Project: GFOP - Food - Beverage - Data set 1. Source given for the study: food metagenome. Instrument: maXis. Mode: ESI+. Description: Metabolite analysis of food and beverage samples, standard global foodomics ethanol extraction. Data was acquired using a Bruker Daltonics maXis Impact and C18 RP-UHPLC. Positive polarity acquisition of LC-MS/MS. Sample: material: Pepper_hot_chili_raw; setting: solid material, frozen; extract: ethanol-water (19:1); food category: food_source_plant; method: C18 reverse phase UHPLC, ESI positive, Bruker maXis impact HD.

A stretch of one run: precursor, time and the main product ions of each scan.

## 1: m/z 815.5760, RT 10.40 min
#mass  rel_int
815.5767  100
184.0769  73
504.3545  26
502.3394  18
503.3398  9
601.5316  9
505.3557  8
522.2560  5
621.4342  5
186.1277  4
520.2413  3
813.5794  3
117.0925  3
133.0890  3
502.2687  3
603.5405  3
141.1686  3
784.6013  3
184.0316  3

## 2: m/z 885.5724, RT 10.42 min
#mass  rel_int
607.2689  100
608.2711  44
547.2458  14
606.2613  12
885.5685  8
609.2766  8
548.2506  6
579.2734  4
857.5803  3
858.5782  3
580.2781  2
184.0763  1
610.2758  1

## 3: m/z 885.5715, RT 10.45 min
#mass  rel_int
607.2690  100
608.2724  41
547.2475  14
606.2620  11
609.2758  8
885.5730  8
548.2480  5
579.2722  4
857.5753  4
858.5842  2
610.2772  1
580.2761  1
184.0775  1

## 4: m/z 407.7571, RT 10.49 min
#mass  rel_int
163.0185  100
184.0764  86
125.0014  79
174.9997  63
405.1844  54

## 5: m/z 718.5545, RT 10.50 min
#mass  rel_int
577.5324  100
578.5357  43
575.5184  11
579.5405  9
265.2572  6
239.2421  5
308.3014  5
576.5192  5
313.2817  4
339.2963  4
109.1025  3
123.1191  2
121.1038  2
95.0867  2
135.1180  2
282.2868  2
247.2470  2
149.1362  2
111.1195  1
266.2631  1
85.1035  1
137.1374  1
306.2851  1
454.3036  1

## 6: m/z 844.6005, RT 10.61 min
#mass  rel_int
844.5991  100
184.0766  6
679.4677  4
563.3914  4
505.3398  4
577.5258  3
617.5203  3
175.1351  3
621.4360  3
447.3001  3
294.2164  3
125.0827  2
309.2847  2
157.1263  2
186.1268  2
389.2614  2
233.1724  2
133.0879  2
177.1229  2

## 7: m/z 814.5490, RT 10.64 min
#mass  rel_int
814.5505  100
184.0781  27
417.2511  6
87.0476  5
475.2953  5
577.5372  5
502.3358  5
533.3439  4
707.4724  4
591.3937  4
812.5745  4
791.5461  3
503.3398  3
200.1260  3
629.5652  3
578.5312  3
601.5399  3
504.3522  2
592.3790  2
792.0463  2
650.4370  2
811.1722  2
649.4197  2
258.1680  2
229.1446  2
766.5291  2
810.5248  2
177.1143  2

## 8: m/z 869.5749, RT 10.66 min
#mass  rel_int
869.5737  100
593.2853  73
592.2800  26
594.2911  26
533.2662  25
184.0758  10
534.2666  9
595.2948  7
309.2819  3
535.2761  2
594.2224  2
867.5667  2
806.5939  2
577.5242  1
867.1163  1
125.0758  1
593.1793  1
560.2440  1
866.5835  1

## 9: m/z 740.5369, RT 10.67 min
#mass  rel_int
599.5147  100
603.5469  86
740.5312  43
164.0121  40
600.5179  36
577.5291  25
604.5516  23
737.4979  22
573.5024  22
601.5238  20
736.8341  19
737.1597  17
265.2573  17
697.4934  15
306.2917  11
578.5276  11
698.4960  11
120.9681  11
308.3012  10
263.2404  10
602.5286  8
339.2926  7
737.8303  7
619.4811  6
117.0958  5
123.1202  5
309.2856  5
95.0890  5

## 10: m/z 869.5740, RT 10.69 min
#mass  rel_int
869.5745  100
593.2862  56
592.2794  25
594.2893  22
533.2649  21
534.2689  11
595.2933  5
184.0780  5
867.5936  2
593.1796  1
535.2771  1
309.2854  1
561.2707  1
141.1641  1
867.1118  1
596.2842  1
787.4822  1
866.5583  1

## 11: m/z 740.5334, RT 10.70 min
#mass  rel_int
599.5123  100
603.5460  62
600.5184  47
164.0123  20
573.4980  18
740.5309  16
737.1686  16
601.5276  15
604.5504  15
577.5284  15
737.5161  12
306.2859  9
120.9689  8
697.4913  8
736.8367  8
737.8277  6
597.4973  6
578.5365  6
263.2445  6
308.2982  5
121.1047  4
123.1200  4
339.2957  4
137.1331  4
153.1300  4
109.1019  4
313.2805  4
265.2517  4

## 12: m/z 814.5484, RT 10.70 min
#mass  rel_int
814.5511  100
184.0770  38
504.3512  11
577.5275  9
502.3399  8
417.2511  6
707.4695  6
141.1662  6
811.5333  5
603.5526  5
812.5007  5
533.3446  5
522.2598  4
649.4294  4
812.5856  4
520.2317  4

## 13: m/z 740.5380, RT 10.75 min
#mass  rel_int
599.5140  100
600.5177  52
603.5448  35
601.5210  11
604.5461  10
164.0115  10
573.4958  8
740.5276  8
306.2838  8
577.5303  7
263.2417  6
697.4859  5
337.2799  5
737.1718  5
109.1037  4
265.2599  4
121.1028  4
736.8344  4
578.5317  3
264.2441  3
123.1174  3
737.5051  3
135.1211  3
599.4108  3
95.0891  3
137.1337  3
149.0001  3
120.9671  2

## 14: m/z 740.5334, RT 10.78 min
#mass  rel_int
599.5154  100
600.5184  42
603.5457  38
601.5209  12
604.5477  12
263.2419  10
740.5292  9
164.0101  9
573.4982  9
306.2838  8
337.2776  8
577.5329  6
120.9659  6
265.2565  6
697.4895  5
602.5268  4
737.4942  4
123.1191  3
737.1656  3
578.5298  3
95.0861  3
135.1176  3
149.1323  3
109.1025  3
175.1485  2
137.1323  2
151.1497  2
121.1031  2

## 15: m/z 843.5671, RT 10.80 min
#mass  rel_int
843.5691  100
649.4269  6
533.3442  5
475.2942  4
591.3808  3
840.5375  3
841.5981  3
707.4715  3
417.2511  2
200.1270  2
765.5095  2
157.1246  2
650.4217  2
117.0932  2
99.0832  2
820.5743  2
821.5793  2
766.5203  2
823.5532  2
840.2102  1
841.0795  1
785.8730  1
359.2104  1
708.4860  1
87.0468  1
534.3538  1
603.5564  1
258.1680  1

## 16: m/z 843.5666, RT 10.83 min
#mass  rel_int
843.5696  100
533.3340  6
840.5386  6
475.2977  5
87.0447  3
200.1261  3
591.3818  3
707.4700  3
649.4250  3
840.2040  3
841.0908  3
417.2483  3
599.5215  2
765.5078  2
823.5457  2
840.8775  2
841.5845  2
820.5710  2
841.2158  2
99.0825  2
337.2784  2
577.5256  2
603.5422  2
592.3858  1
618.5214  1
708.4676  1
715.6575  1
804.4374  1

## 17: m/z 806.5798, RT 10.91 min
#mass  rel_int
806.5785  100
146.9840  83
623.5112  74
747.5068  66
748.5026  37
624.5163  29
601.5321  23
206.0663  17
804.6176  9
204.0505  9
602.5281  9
749.5038  9
309.2832  8
149.0001  7
465.2476  7
467.2615  7
573.4913  6
625.5209  6
164.9939  5
307.2686  5
417.2549  5
86.0988  5
263.2403  5
603.5399  4
133.0911  4
95.0883  4
750.5226  4
184.0766  4

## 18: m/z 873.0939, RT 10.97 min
#mass  rel_int
873.0920  100
869.5687  6
870.5820  6
707.4740  5
649.4218  4
765.5081  4
593.2875  4
87.0469  3
200.1232  3
475.2988  3
417.2559  3
533.3367  3
871.5867  3
591.3804  3
650.4380  3
823.5566  2
203.1310  2
592.2794  2
309.2843  2
870.1155  2
157.1266  2
824.5746  2
708.4703  2
766.5084  2
117.0919  2
359.2118  2
849.6012  1
534.3362  1

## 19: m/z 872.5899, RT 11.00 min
#mass  rel_int
872.5885  100
869.5590  5
475.2957  5
593.2880  4
649.4283  4
200.1247  4
870.5724  4
533.3366  3
707.4653  3
417.2545  3
870.1039  3
765.5103  3
309.2832  3
824.5618  2
870.2152  2
823.5572  2
203.1306  2
591.3704  2
115.0786  2
87.0464  2
650.4285  2
184.0735  2
806.5809  2
592.3773  2
850.0764  1
359.2079  1
177.1215  1
534.3419  1

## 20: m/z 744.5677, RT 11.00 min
#mass  rel_int
603.5438  100
604.5494  36
573.4987  32
600.5153  20
741.5041  18
574.5025  15
265.2542  11
742.1656  11
605.5555  10
741.8373  9
601.5287  9
135.1208  8
308.3003  7
164.0104  6
339.2935  6
121.1035  5
184.0750  5
742.4909  4
266.2616  4
109.1044  4
599.5322  4
575.5035  4
95.0870  3
148.9967  3
602.5375  3
313.2766  3
698.4906  3
620.4724  3

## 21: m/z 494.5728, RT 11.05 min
#mass  rel_int
494.5722  100
242.2538  3
270.2859  3
242.2932  2
256.2708  2
492.5685  2
270.3269  1

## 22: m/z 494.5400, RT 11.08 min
#mass  rel_int
494.5416  100
242.2537  4
492.5596  2
270.2792  2
256.2707  2
270.3217  2
491.3019  2
285.2998  1

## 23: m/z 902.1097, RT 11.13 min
#mass  rel_int
902.1119  100
305.9871  5
591.3819  5
649.4213  4
899.6326  4
200.1242  3
533.3360  3
765.5108  3
475.2932  3
417.2547  3
900.1418  3
707.4593  3
898.0939  3
592.3892  2
823.5528  2
175.1335  2
900.5703  2
766.5356  2
899.5859  2
708.4740  2
87.0460  2
157.1265  2
881.5997  2
258.1684  1
625.2747  1
898.6016  1
880.1061  1
824.5519  1

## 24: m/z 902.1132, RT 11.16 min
#mass  rel_int
902.1132  100
533.3352  4
649.4277  3
707.4659  3
591.3737  3
417.2539  3
823.5452  3
200.1244  3
475.2924  2
899.6356  2
99.0823  2
898.0813  2
881.5884  2
765.5042  2
898.5864  2
900.5746  2
899.1303  2
900.1406  2
592.3832  2
229.1459  2
824.5582  2
476.2956  1
87.0445  1
157.1258  1
305.9847  1
534.3365  1
767.5116  1
766.5017  1

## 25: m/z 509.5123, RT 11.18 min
#mass  rel_int
254.2519  100
282.2857  86
255.2564  21
283.2884  16
506.5436  16
271.2772  13
281.3003  12
253.2657  11
299.3081  11
226.2221  9
272.2796  8
310.3164  6
509.5101  6
300.3154  6
507.5770  5
464.5258  5
507.3407  4
507.2852  4
254.2934  3
284.2922  3
311.3234  3

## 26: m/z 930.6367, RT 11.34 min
#mass  rel_int
930.6331  100
577.5262  4
603.5408  4
928.1626  4
475.2967  4
765.5195  4
707.4642  3
591.3784  3
533.3273  3
649.4238  3
417.2588  3
578.5284  2
823.5499  2
928.6403  2
157.1232  2
200.1240  2
881.5892  2
87.0476  2
766.5131  2
99.0820  2
203.1325  2
929.1130  2
115.0774  1

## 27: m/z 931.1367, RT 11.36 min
#mass  rel_int
931.1348  100
577.5281  6
603.5490  5
591.3821  4
475.2902  4
578.5294  4
928.6586  4
928.6097  4
533.3370  4
649.4255  4
87.0459  4
417.2531  3
604.5469  3
929.1270  3
929.6157  3
823.5605  3
707.4855  3
881.5991  2
765.5017  2
707.4561  2
928.1556  2
117.0932  2
575.5226  2
650.4261  2
200.1266  2
337.1644  2
115.0737  2
229.1429  2

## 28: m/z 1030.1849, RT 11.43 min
#mass  rel_int
1030.1813  100
309.2838  32
310.2852  6
1027.7173  4
265.2573  3
1028.1809  3
1027.2085  3
950.6597  2
311.2997  2
177.1175  1
1026.6932  1

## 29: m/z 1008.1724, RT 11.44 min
#mass  rel_int
1008.1673  100
309.2844  29
310.2901  8
1005.6823  4
1006.1747  3
920.1174  3
1005.2176  2
177.1153  2
133.0915  2
603.5424  2
419.2362  2
437.2424  2
569.4084  2
349.1841  2
1005.1642  2

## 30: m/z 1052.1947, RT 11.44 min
#mass  rel_int
1052.1941  100
309.2851  32
310.2879  10
964.1439  3
133.0881  3
1049.2180  3
1049.7212  3
965.1385  2
973.1516  2
964.6552  2
283.2597  2
964.6197  2
265.2612  2
972.6249  2
1050.2203  2
1050.3069  1
1050.1710  1
963.6387  1
111.1195  1
177.1131  1
1008.1116  1
393.2093  1

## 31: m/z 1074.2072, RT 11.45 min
#mass  rel_int
1074.2069  100
309.2834  29
310.2872  10
986.1508  6
986.6575  6
1071.7246  5
1071.2207  4
1072.2069  3
995.6567  3
995.1554  3
987.1581  2
993.6443  2
985.6588  2
994.6656  2
311.2852  2
177.1126  2
657.4733  1
789.5541  1

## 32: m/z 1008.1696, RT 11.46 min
#mass  rel_int
1008.1680  100
309.2834  29
310.2883  5
1005.6931  3
1006.1979  3
133.0891  3
1005.1764  2
1005.6396  2
89.0600  1
283.2682  1
481.2709  1
929.1256  1
265.2577  1
311.3025  1
745.5208  1
353.3111  1
393.2121  1
919.5928  1
996.6668  1

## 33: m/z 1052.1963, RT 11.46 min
#mass  rel_int
1052.1941  100
309.2852  32
310.2881  8
964.6418  5
964.1365  4
1049.2135  3
972.6517  3
1049.7274  3
133.0889  3
973.1526  2
1050.2175  2
393.2174  2
965.1384  1
963.6525  1
525.2982  1
789.5378  1
569.3257  1
1040.7020  1
177.1163  1
89.0631  1

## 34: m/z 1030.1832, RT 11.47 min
#mass  rel_int
1030.1813  100
309.2849  29
310.2866  8
942.1290  3
1028.2123  3
1027.7015  2
133.0862  2
942.6219  2
311.2905  2
1027.2046  2
177.1140  2
943.1278  2
1028.6536  2
986.1508  1
657.4658  1
1027.2550  1
950.6354  1
1028.3041  1
283.2721  1
745.5184  1
941.6292  1
951.6425  1
569.4166  1
790.5546  1
964.1385  1
701.4988  1
1019.7018  1

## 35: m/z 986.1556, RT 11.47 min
#mass  rel_int
986.1541  100
309.2841  25
310.2880  6
983.6776  4
984.1886  2
983.1796  2
311.2938  1
984.6548  1
745.5206  1
133.0889  1
898.5948  1
903.1284  1
898.1027  1
87.0479  1
265.2565  1
283.2734  1
975.1765  1
525.3033  1
701.4761  1

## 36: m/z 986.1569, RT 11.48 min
#mass  rel_int
986.1547  100
309.2846  31
310.2873  5
983.1780  2
265.2582  2
133.0868  2
983.6790  1
525.2989  1
982.6837  1
984.1664  1
177.1131  1
975.1634  1
481.2737  1
898.1079  1
974.6703  1
89.0556  1

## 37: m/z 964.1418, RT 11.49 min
#mass  rel_int
964.1409  100
960.6742  49
961.1775  38
309.2834  32
961.6811  22
960.1561  17
962.1887  7
310.2891  6
177.1145  1
961.5643  1
962.6132  1
960.5073  1
961.0082  1
952.6546  1
481.2736  1
959.6682  1

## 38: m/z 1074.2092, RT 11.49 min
#mass  rel_int
1074.2106  100
309.2847  26
986.1478  13
986.6554  12
987.1622  8
985.6573  5
310.2872  4
1071.7352  3
1071.2421  3
525.2971  2
133.0884  2
349.1879  2
1072.2448  2
1008.1714  2
994.1448  2
569.3281  1
987.6770  1
1070.7493  1
311.2899  1
994.6594  1

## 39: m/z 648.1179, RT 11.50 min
#mass  rel_int
648.1147  100
646.4043  13
389.2607  6
621.4238  6
351.2391  5
409.2837  5

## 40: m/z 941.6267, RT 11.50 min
#mass  rel_int
941.6266  100
309.2844  25
603.5459  8
310.2875  8
604.5530  3
577.5350  3
938.6222  2
939.6481  2
133.0874  2
578.5322  2
283.2634  2
265.2539  2
938.1226  2
309.2354  1
897.6340  1
87.0470  1

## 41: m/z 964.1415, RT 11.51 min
#mass  rel_int
964.1426  100
960.6694  37
960.1599  26
961.1787  24
309.2850  23
961.6769  13
962.1772  6
310.2860  4
959.6530  2
133.0876  2
311.2928  1
525.3036  1
265.2599  1
393.2242  1
481.2723  1
525.3830  1
961.3214  1
960.9999  1
962.5503  1
960.9152  1
569.3992  1

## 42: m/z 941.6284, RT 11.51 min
#mass  rel_int
941.6266  100
309.2854  27
603.5444  5
310.2899  5
939.6436  4
604.5490  2
265.2597  2
577.5118  1
437.2455  1
311.2905  1
938.6454  1
133.0859  1
149.1379  1
605.5577  1

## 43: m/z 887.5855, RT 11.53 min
#mass  rel_int
591.2710  100
609.2823  51
592.2741  38
887.5821  37
610.2845  23
608.2745  16
869.5743  13
870.5835  10
593.2742  9
549.2581  8
531.2451  7
885.0903  6
611.2861  6
884.5892  6
559.2461  5
607.2698  4
885.5848  3
550.2596  3
560.2474  3
548.2484  3
532.2530  3
590.2653  2
871.5754  2
503.2538  2
594.2743  2
575.2769  1
536.2583  1
309.2858  1

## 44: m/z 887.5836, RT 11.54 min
#mass  rel_int
591.2705  100
609.2797  47
592.2733  39
887.5831  36
610.2858  19
608.2737  17
869.5714  13
870.5779  10
549.2590  9
531.2443  9
593.2767  8
884.5863  8
559.2439  8
885.0982  6
611.2894  5
548.2527  4
885.5901  3
532.2510  3
550.2698  3
560.2488  3
871.5775  3
590.2628  2
594.2795  2
607.2674  2
561.2541  2
309.2880  2
558.2377  1
515.2535  1

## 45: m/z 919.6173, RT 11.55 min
#mass  rel_int
919.6119  100
309.2834  21
310.2876  8
917.6069  3
877.6452  2
133.0878  1
917.1414  1
577.5373  1
603.5533  1
604.5504  1
149.1374  1
578.5370  1

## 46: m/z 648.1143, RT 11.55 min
#mass  rel_int
648.1123  100
337.0982  5
351.2271  5

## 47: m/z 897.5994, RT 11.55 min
#mass  rel_int
897.6013  100
309.2835  19
310.2879  4
895.6289  2
569.4124  2
265.2578  2

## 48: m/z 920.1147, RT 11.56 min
#mass  rel_int
920.1150  100
309.2844  19
310.2885  5
917.6219  3
917.5973  3
577.5242  2
603.5475  1
247.2464  1
878.6422  1
578.5373  1
877.6405  1
311.2884  1
917.1393  1
604.5491  1
265.2622  1
437.2354  1
701.4869  1
121.1052  1

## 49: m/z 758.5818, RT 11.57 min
#mass  rel_int
184.0767  100
758.5784  12
755.4708  11
185.0789  6
756.4804  6
757.0029  4
125.0015  3
756.1799  1
756.0044  1
496.3490  1
755.8441  1
186.0809  1
688.6384  1

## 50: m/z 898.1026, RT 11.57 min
#mass  rel_int
898.1019  100
309.2842  19
310.2818  3
896.1241  2

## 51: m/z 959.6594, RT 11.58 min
#mass  rel_int
959.6572  100
309.2862  37
876.5997  11
876.0917  10
875.5977  10
310.2882  8
603.5503  6
823.5517  5
956.1273  5
604.5673  5
955.6319  5
957.1749  4
649.4291  4
881.5850  4
200.1246  3
533.3492  3
707.4717  3
877.0881  3
591.3811  3
475.2939  3
117.0938  3
311.2925  3
417.2595  3
765.5046  3
99.0809  3
766.5222  3
525.2892  2
953.1364  2
